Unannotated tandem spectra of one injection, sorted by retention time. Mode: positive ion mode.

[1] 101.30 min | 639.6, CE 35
622.6 ... 100 | 621.4 ... 34 | 612.6 ... 20 | 611.6 ... 11 | 594.8 ... 66 | 577.3 ... 9 | 407.6 ... 28 | 406.4 ... 8 | 390.4 ... 32 | 389.3 ... 26 | 388.3 ... 10 | 372.5 ... 9 | 371.2 ... 16 | 370.3 ... 9 | 369.2 ... 21 | 335.5 ... 12 | 333.4 ... 84 | 308.5 ... 8 | 283.3 ... 8 | 282.3 ... 73 | 265.1 ... 8 | 247.3 ... 7

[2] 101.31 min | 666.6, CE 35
651.6 ... 11 | 650.4 ... 100 | 649.5 ... 42 | 632.9 ... 38 | 623.6 ... 13 | 622.6 ... 26 | 619.4 ... 15 | 607.2 ... 11 | 597.5 ... 13 | 586.7 ... 15 | 536.6 ... 19 | 532.6 ... 22 | 521.2 ... 12 | 500.8 ... 12 | 470.8 ... 15 | 465.4 ... 12 | 452.4 ... 14 | 406.8 ... 13 | 388.9 ... 11 | 311.4 ... 12 | 307.1 ... 12 | 283.3 ... 11

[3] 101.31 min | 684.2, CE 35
666.5 ... 9 | 665.4 ... 12 | 642.8 ... 8 | 634.4 ... 3 | 625.3 ... 17 | 429.1 ... 100 | 358.6 ... 7 | 355.1 ... 23 | 341.1 ... 57 | 325.1 ... 5 | 221.2 ... 5

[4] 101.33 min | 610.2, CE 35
594.2 ... 3 | 593.4 ... 4 | 578.8 ... 6 | 373.0 ... 4 | 357.0 ... 100 | 356.1 ... 51 | 355.1 ... 65 | 283.1 ... 10 | 282.0 ... 4 | 281.0 ... 8 | 269.1 ... 14 | 268.1 ... 9 | 267.0 ... 19 | 251.0 ... 3 | 223.1 ... 4 | 221.1 ... 7

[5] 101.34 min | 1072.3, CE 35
1054.6 ... 100 | 1038.7 ... 14 | 1026.7 ... 48 | 1014.8 ... 56 | 1006.9 ... 17 | 960.6 ... 32 | 930.8 ... 22 | 840.3 ... 16 | 743.3 ... 91 | 732.2 ... 34 | 726.2 ... 31 | 697.4 ... 13 | 683.4 ... 48 | 662.7 ... 11 | 629.2 ... 13 | 586.8 ... 17 | 566.2 ... 31 | 532.3 ... 31 | 445.8 ... 26 | 437.2 ... 15 | 424.0 ... 24 | 371.2 ... 19

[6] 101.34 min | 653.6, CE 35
636.4 ... 10 | 635.5 ... 100 | 634.7 ... 47 | 604.1 ... 10 | 599.6 ... 15 | 593.4 ... 8 | 471.4 ... 10 | 439.4 ... 11 | 415.3 ... 9 | 406.9 ... 9 | 401.3 ... 33 | 389.3 ... 23 | 383.4 ... 78 | 375.1 ... 8 | 369.1 ... 9 | 355.2 ... 18 | 333.1 ... 17 | 319.1 ... 8 | 247.0 ... 13 | 215.1 ... 12 | 201.1 ... 15 | 191.0 ... 8

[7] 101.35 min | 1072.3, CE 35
1055.7 ... 100 | 1016.0 ... 60 | 1014.3 ... 32 | 986.9 ... 52 | 962.8 ... 41 | 947.0 ... 31 | 941.6 ... 28 | 870.0 ... 66 | 845.5 ... 28 | 842.0 ... 19 | 759.3 ... 60 | 732.7 ... 34 | 709.6 ... 70 | 697.3 ... 84 | 647.9 ... 33 | 630.5 ... 25 | 607.4 ... 24 | 579.4 ... 55 | 535.1 ... 18 | 520.8 ... 61 | 506.4 ... 27 | 429.6 ... 31

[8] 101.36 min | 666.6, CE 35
651.5 ... 57 | 650.7 ... 100 | 650.1 ... 91 | 640.4 ... 27 | 637.2 ... 34 | 636.5 ... 21 | 623.5 ... 21 | 619.2 ... 30 | 608.2 ... 22 | 605.3 ... 35 | 601.5 ... 20 | 594.7 ... 20 | 577.2 ... 19 | 556.5 ... 34 | 555.7 ... 44 | 528.5 ... 19 | 407.1 ... 36 | 390.8 ... 21 | 389.4 ... 19 | 324.7 ... 38 | 310.4 ... 24 | 295.5 ... 19

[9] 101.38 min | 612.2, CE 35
594.7 ... 4 | 578.8 ... 3 | 372.9 ... 4 | 370.9 ... 4 | 357.0 ... 100 | 356.1 ... 50 | 355.1 ... 79 | 284.9 ... 4 | 283.1 ... 8 | 282.1 ... 4 | 281.1 ... 10 | 269.1 ... 19 | 267.9 ... 11 | 267.0 ... 25 | 251.1 ... 3 | 221.1 ... 7

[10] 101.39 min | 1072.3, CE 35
1055.2 ... 29 | 1054.5 ... 48 | 1029.5 ... 22 | 1005.9 ... 36 | 978.3 ... 73 | 956.8 ... 69 | 956.0 ... 40 | 954.6 ... 100 | 953.7 ... 30 | 918.0 ... 22 | 873.4 ... 33 | 856.1 ... 24 | 846.8 ... 45 | 801.3 ... 95 | 742.0 ... 60 | 713.5 ... 69 | 646.5 ... 74 | 601.6 ... 34 | 565.3 ... 48 | 561.6 ... 37 | 553.2 ... 62 | 413.8 ... 25

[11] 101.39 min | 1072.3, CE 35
1057.5 ... 75 | 1055.9 ... 66 | 1041.3 ... 63 | 1027.7 ... 51 | 1024.2 ... 98 | 1018.0 ... 61 | 1014.3 ... 95 | 1008.6 ... 51 | 927.5 ... 51 | 901.7 ... 43 | 821.7 ... 100 | 819.9 ... 82 | 797.4 ... 39 | 777.5 ... 49 | 761.4 ... 42 | 731.4 ... 72 | 703.3 ... 63 | 680.2 ... 63 | 585.3 ... 34 | 555.4 ... 45 | 541.2 ... 55 | 523.4 ... 30

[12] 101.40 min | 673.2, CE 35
673.6 ... 14 | 655.5 ... 93 | 654.5 ... 100 | 637.1 ... 20 | 626.4 ... 13 | 612.1 ... 11 | 550.0 ... 13 | 542.1 ... 12 | 513.1 ... 12 | 505.1 ... 12 | 480.8 ... 12 | 413.4 ... 11 | 397.3 ... 13 | 381.2 ... 18 | 365.5 ... 11 | 351.3 ... 14 | 345.9 ... 16 | 338.8 ... 20 | 266.6 ... 12 | 254.9 ... 11 | 235.1 ... 15 | 197.2 ... 17

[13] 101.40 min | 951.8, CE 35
951.5 ... 6 | 935.9 ... 100 | 857.5 ... 3 | 767.4 ... 5 | 701.3 ... 6 | 699.0 ... 3 | 697.7 ... 4 | 683.4 ... 6 | 448.9 ... 3 | 431.0 ... 12 | 325.4 ... 4

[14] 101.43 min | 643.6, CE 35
643.5 ... 9 | 626.3 ... 6 | 625.3 ... 28 | 611.2 ... 4 | 607.3 ... 4 | 596.5 ... 3 | 573.2 ... 6 | 569.5 ... 3 | 543.3 ... 4 | 527.4 ... 3 | 471.5 ... 3 | 411.2 ... 3 | 336.3 ... 27 | 335.3 ... 100 | 308.3 ... 5 | 268.5 ... 3

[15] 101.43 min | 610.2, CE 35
594.6 ... 4 | 593.6 ... 4 | 373.0 ... 5 | 372.0 ... 4 | 357.1 ... 100 | 356.0 ... 40 | 355.1 ... 57 | 284.9 ... 4 | 283.1 ... 6 | 282.1 ... 4 | 281.1 ... 6 | 269.1 ... 15 | 268.1 ... 8 | 267.0 ... 19 | 221.1 ... 5

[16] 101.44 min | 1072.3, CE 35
1057.7 ... 86 | 1055.7 ... 89 | 1046.1 ... 22 | 1043.5 ... 43 | 1042.6 ... 25 | 1041.6 ... 27 | 1015.6 ... 30 | 1014.9 ... 31 | 1013.4 ... 32 | 999.8 ... 33 | 969.7 ... 46 | 957.7 ... 38 | 842.2 ... 28 | 822.7 ... 100 | 807.4 ... 31 | 730.8 ... 26 | 709.7 ... 24 | 683.8 ... 49 | 633.6 ... 38 | 623.0 ... 39 | 557.4 ... 45 | 520.9 ... 28

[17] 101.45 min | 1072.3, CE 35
1056.0 ... 44 | 1054.5 ... 78 | 1019.5 ... 34 | 1014.6 ... 54 | 921.1 ... 32 | 861.3 ... 30 | 852.5 ... 31 | 836.9 ... 100 | 817.6 ... 98 | 806.4 ... 64 | 784.0 ... 39 | 631.6 ... 69 | 625.5 ... 86 | 624.4 ... 34 | 531.8 ... 28 | 522.9 ... 34 | 481.5 ... 99 | 438.4 ... 76 | 434.2 ... 86 | 396.5 ... 57 | 376.4 ... 31 | 331.1 ... 51

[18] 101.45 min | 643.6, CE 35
628.0 ... 64 | 627.2 ... 100 | 613.7 ... 13 | 609.5 ... 18 | 599.4 ... 13 | 596.2 ... 13 | 587.3 ... 27 | 585.6 ... 26 | 571.3 ... 15 | 569.4 ... 14 | 551.6 ... 16 | 531.4 ... 16 | 513.6 ... 24 | 473.1 ... 12 | 459.5 ... 16 | 445.3 ... 14 | 415.0 ... 12 | 371.3 ... 13 | 337.5 ... 55 | 336.3 ... 56 | 335.4 ... 48 | 323.3 ... 25

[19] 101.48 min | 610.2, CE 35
371.0 ... 4 | 355.0 ... 100 | 281.1 ... 11 | 267.0 ... 19 | 221.0 ... 6

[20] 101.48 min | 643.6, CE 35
634.1 ... 4 | 626.4 ... 4 | 625.4 ... 16 | 597.6 ... 4 | 392.1 ... 3 | 337.3 ... 4 | 336.4 ... 28 | 335.3 ... 100 | 333.4 ... 5 | 308.4 ... 6 | 282.3 ... 7

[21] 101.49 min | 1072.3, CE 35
1056.6 ... 30 | 1055.6 ... 100 | 1054.0 ... 23 | 1030.6 ... 23 | 1028.7 ... 28 | 1027.5 ... 16 | 1020.6 ... 43 | 1015.5 ... 37 | 1000.8 ... 28 | 921.7 ... 27 | 915.5 ... 32 | 830.6 ... 18 | 777.3 ... 51 | 743.8 ... 19 | 687.4 ... 16 | 641.6 ... 27 | 571.4 ... 61 | 519.3 ... 22 | 489.2 ... 18 | 475.5 ... 37 | 369.0 ... 38 | 341.1 ... 20

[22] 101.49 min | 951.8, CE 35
951.8 ... 3 | 935.7 ... 100 | 933.4 ... 3 | 905.0 ... 3 | 701.2 ... 4 | 697.4 ... 10 | 516.5 ... 3 | 431.1 ... 15 | 280.9 ... 4

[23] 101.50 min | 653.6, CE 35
637.3 ... 59 | 636.7 ... 100 | 636.0 ... 52 | 623.1 ... 12 | 618.8 ... 14 | 608.5 ... 20 | 605.4 ... 12 | 550.9 ... 13 | 440.5 ... 16 | 402.1 ... 14 | 401.0 ... 26 | 390.4 ... 13 | 389.5 ... 16 | 384.3 ... 62 | 383.3 ... 60 | 356.2 ... 13 | 333.1 ... 14 | 327.1 ... 13 | 229.0 ... 17 | 215.1 ... 21 | 204.9 ... 13 | 201.0 ... 18

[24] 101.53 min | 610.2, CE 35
591.4 ... 3 | 576.9 ... 3 | 370.9 ... 5 | 355.0 ... 100 | 281.0 ... 9 | 267.1 ... 19 | 221.1 ... 6

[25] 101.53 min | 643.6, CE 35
643.7 ... 8 | 626.5 ... 10 | 625.4 ... 13 | 598.0 ... 5 | 596.6 ... 4 | 594.2 ... 5 | 569.4 ... 6 | 558.1 ... 4 | 555.2 ... 5 | 506.3 ... 3 | 437.4 ... 7 | 382.9 ... 6 | 377.2 ... 3 | 343.2 ... 4 | 336.4 ... 40 | 335.3 ... 100 | 333.5 ... 9 | 309.3 ... 3 | 308.4 ... 4 | 283.6 ... 3 | 198.9 ... 4

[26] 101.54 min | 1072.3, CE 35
1072.0 ... 54 | 1054.9 ... 34 | 1053.6 ... 100 | 1038.7 ... 75 | 1019.7 ... 80 | 1011.5 ... 66 | 984.6 ... 42 | 971.2 ... 48 | 957.4 ... 72 | 930.3 ... 38 | 902.8 ... 44 | 824.2 ... 46 | 799.4 ... 34 | 787.8 ... 39 | 764.0 ... 62 | 751.1 ... 31 | 717.3 ... 46 | 577.4 ... 41 | 566.7 ... 52 | 551.3 ... 33 | 527.4 ... 67 | 525.5 ... 34

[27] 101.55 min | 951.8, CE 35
951.6 ... 4 | 935.8 ... 100 | 933.0 ... 7 | 921.6 ... 5 | 917.7 ... 4 | 892.0 ... 4 | 874.9 ... 5 | 849.7 ... 8 | 801.7 ... 4 | 793.4 ... 4 | 701.5 ... 11 | 697.4 ... 5 | 682.9 ... 4 | 632.5 ... 8 | 472.6 ... 8 | 465.1 ... 4 | 431.3 ... 7 | 430.6 ... 10 | 379.3 ... 3 | 329.2 ... 4

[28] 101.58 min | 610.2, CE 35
370.9 ... 5 | 355.0 ... 100 | 281.1 ... 10 | 267.0 ... 19 | 221.0 ... 6

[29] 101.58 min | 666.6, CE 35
650.1 ... 28 | 649.4 ... 100 | 644.0 ... 8 | 625.8 ... 17 | 623.6 ... 11 | 607.4 ... 21 | 558.9 ... 8 | 551.3 ... 10 | 477.3 ... 14 | 449.2 ... 8 | 419.5 ... 8 | 407.1 ... 19 | 401.0 ... 9 | 399.4 ... 8 | 397.4 ... 9 | 389.3 ... 28 | 381.5 ... 7 | 373.4 ... 11 | 339.2 ... 14 | 313.2 ... 17 | 279.2 ... 7 | 206.0 ... 7

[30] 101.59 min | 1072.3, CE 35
1068.9 ... 43 | 1053.8 ... 100 | 1043.8 ... 28 | 1039.1 ... 33 | 1025.5 ... 24 | 1011.8 ... 94 | 997.6 ... 42 | 927.7 ... 30 | 921.8 ... 63 | 882.2 ... 42 | 833.2 ... 33 | 815.6 ... 26 | 803.6 ... 54 | 697.9 ... 24 | 696.9 ... 33 | 688.0 ... 29 | 659.6 ... 23 | 649.5 ... 25 | 644.2 ... 24 | 635.7 ... 50 | 594.8 ... 22 | 429.3 ... 32

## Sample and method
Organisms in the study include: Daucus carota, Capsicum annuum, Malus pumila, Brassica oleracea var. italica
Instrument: LTQ-FT (Thermo Fisher Scientific)
Sample: isolate: KDRI2022_SE62_KP004; organism: Daucus carota; tissue: root
Data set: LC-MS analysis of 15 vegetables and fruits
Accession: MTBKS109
